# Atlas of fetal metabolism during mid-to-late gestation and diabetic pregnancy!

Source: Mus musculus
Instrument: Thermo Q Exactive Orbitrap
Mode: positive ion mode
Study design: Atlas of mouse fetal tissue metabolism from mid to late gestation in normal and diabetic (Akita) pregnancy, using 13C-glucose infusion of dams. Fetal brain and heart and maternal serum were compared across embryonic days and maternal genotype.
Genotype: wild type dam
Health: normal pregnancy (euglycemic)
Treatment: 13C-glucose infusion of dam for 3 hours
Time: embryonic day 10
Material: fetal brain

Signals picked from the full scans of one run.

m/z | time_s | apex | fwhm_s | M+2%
192.1241 | 123 | 1.4e5 | 21 | -
256.3087 | 123 | 1.0e5 | 18 | -
172.1160 | 126 | 1.8e5 | 96 | -
383.3259 | 126 | 1.4e5 | 40 | -
201.1309 | 126 | 9.4e4 | 21 | -
441.1512 | 126 | 7.9e4 | 19 | -
260.1853 | 129 | 2.2e5 | 37 | -
151.0963 | 129 | 1.7e5 | 44 | -
152.0704 | 129 | 1.3e5 | 44 | -
162.1122 | 129 | 1.1e5 | 25 | -
125.0710 | 129 | 7.2e4 | 168 | -
137.0807 | 129 | 6.3e4 | 34 | -
280.1434 | 132 | 1.3e5 | 19 | -
283.1598 | 132 | 1.2e5 | 19 | -
197.0934 | 132 | 9.4e4 | 22 | -
201.0863 | 132 | 9.2e4 | 19 | -
156.1018 | 135 | 1.4e5 | 88 | -
280.2078 | 135 | 1.2e5 | 19 | -
206.1385 | 135 | 1.2e5 | 46 | -
168.1228 | 135 | 8.9e4 | 44 | -
433.3302 | 135 | 5.6e4 | 150 | -
637.3034 | 138 | 5.4e4 | 41 | -
480.3151 | 138 | 5.3e4 | 38 | -
120.0557 | 141 | 1.5e5 | 16 | -
303.1130 | 141 | 7.6e4 | 22 | -
301.1066 | 141 | 7.0e4 | 37 | -
314.3239 | 141 | 7.0e4 | 28 | -
86.0605 | 141 | 6.7e4 | 152 | -
212.1776 | 141 | 6.5e4 | 28 | -
210.1098 | 141 | 5.0e4 | 53 | -
214.2526 | 141 | 3.6e4 | 31 | -
192.2319 | 144 | 1.7e5 | 13 | -
280.3908 | 144 | 7.0e4 | 16 | -
739.6057 | 144 | 6.6e4 | 69 | -
194.0755 | 144 | 5.0e4 | 38 | -
282.3357 | 147 | 1.9e5 | 19 | -
282.3414 | 147 | 1.2e5 | 22 | -
218.1748 | 147 | 1.1e5 | 34 | -
159.1014 | 147 | 3.2e4 | 16 | -
240.1436 | 150 | 2.1e5 | 47 | -
160.0967 | 150 | 1.2e5 | 127 | -
272.2945 | 150 | 8.5e4 | 44 | -
314.1461 | 150 | 6.2e4 | 251 | -
354.2692 | 150 | 5.6e4 | 38 | -
420.3180 | 150 | 5.1e4 | 293 | -
193.1333 | 150 | 4.2e4 | 44 | -
179.0635 | 150 | 3.4e4 | 131 | -
189.1312 | 154 | 9.4e4 | 53 | -
234.1334 | 154 | 8.2e4 | 76 | -
159.1127 | 154 | 7.5e4 | 60 | -
210.1336 | 154 | 6.2e4 | 35 | -
261.1205 | 154 | 5.9e4 | 169 | -
304.2994 | 154 | 5.3e4 | 28 | -
404.3263 | 154 | 4.8e4 | 19 | -
300.0920 | 154 | 4.7e4 | 34 | -
170.0924 | 154 | 4.6e4 | 38 | -
150.0582 | 154 | 4.5e4 | 35 | -
187.0964 | 154 | 2.7e4 | 28 | -
282.3257 | 157 | 1.7e5 | 25 | -
146.9802 | 157 | 1.2e5 | 41 | -
130.0862 | 157 | 1.0e5 | 44 | -
282.2481 | 157 | 6.3e4 | 19 | -
245.0992 | 157 | 5.9e4 | 34 | -
102.0553 | 157 | 3.9e4 | 47 | -
233.1503 | 157 | 2.4e4 | 31 | -
149.1171 | 160 | 1.8e5 | 366 | -
161.0920 | 160 | 4.5e4 | 25 | -
194.1385 | 160 | 3.1e4 | 194 | -
143.0814 | 160 | 2.5e4 | 76 | -
174.0218 | 160 | 2.3e4 | 19 | -
275.1055 | 160 | 2.0e4 | 16 | -
583.2543 | 163 | 4.1e4 | 31 | -
252.1438 | 163 | 2.7e4 | 124 | -
175.0502 | 166 | 7.9e4 | 47 | -
212.1752 | 166 | 7.4e4 | 16 | -
262.0237 | 166 | 6.5e4 | 44 | -
176.1279 | 166 | 5.3e4 | 44 | -
120.0657 | 166 | 4.8e4 | 69 | -
155.0813 | 166 | 3.6e4 | 44 | -
154.0496 | 166 | 3.4e4 | 50 | -
148.0967 | 166 | 2.5e4 | 35 | -
157.0970 | 166 | 2.3e4 | 131 | -
162.1487 | 169 | 1.4e5 | 32 | -
309.3256 | 169 | 1.1e5 | 44 | -
380.0863 | 169 | 1.0e5 | 57 | -
172.0966 | 169 | 8.7e4 | 60 | -
148.0425 | 169 | 7.7e4 | 47 | -
213.0941 | 169 | 5.1e4 | 85 | -
147.0763 | 169 | 4.9e4 | 28 | -
188.0917 | 169 | 4.8e4 | 53 | -
250.0932 | 169 | 3.3e4 | 28 | -
90.0918 | 169 | 2.8e4 | 214 | -
173.0807 | 169 | 2.5e4 | 63 | -
146.0269 | 172 | 2.0e5 | 41 | 20
139.0501 | 172 | 9.1e4 | 79 | -
148.1330 | 172 | 9.1e4 | 38 | -
212.0840 | 172 | 6.5e4 | 28 | -
138.0549 | 172 | 3.0e4 | 41 | -
291.1909 | 172 | 2.2e4 | 19 | -
192.1896 | 172 | 2.0e4 | 19 | -
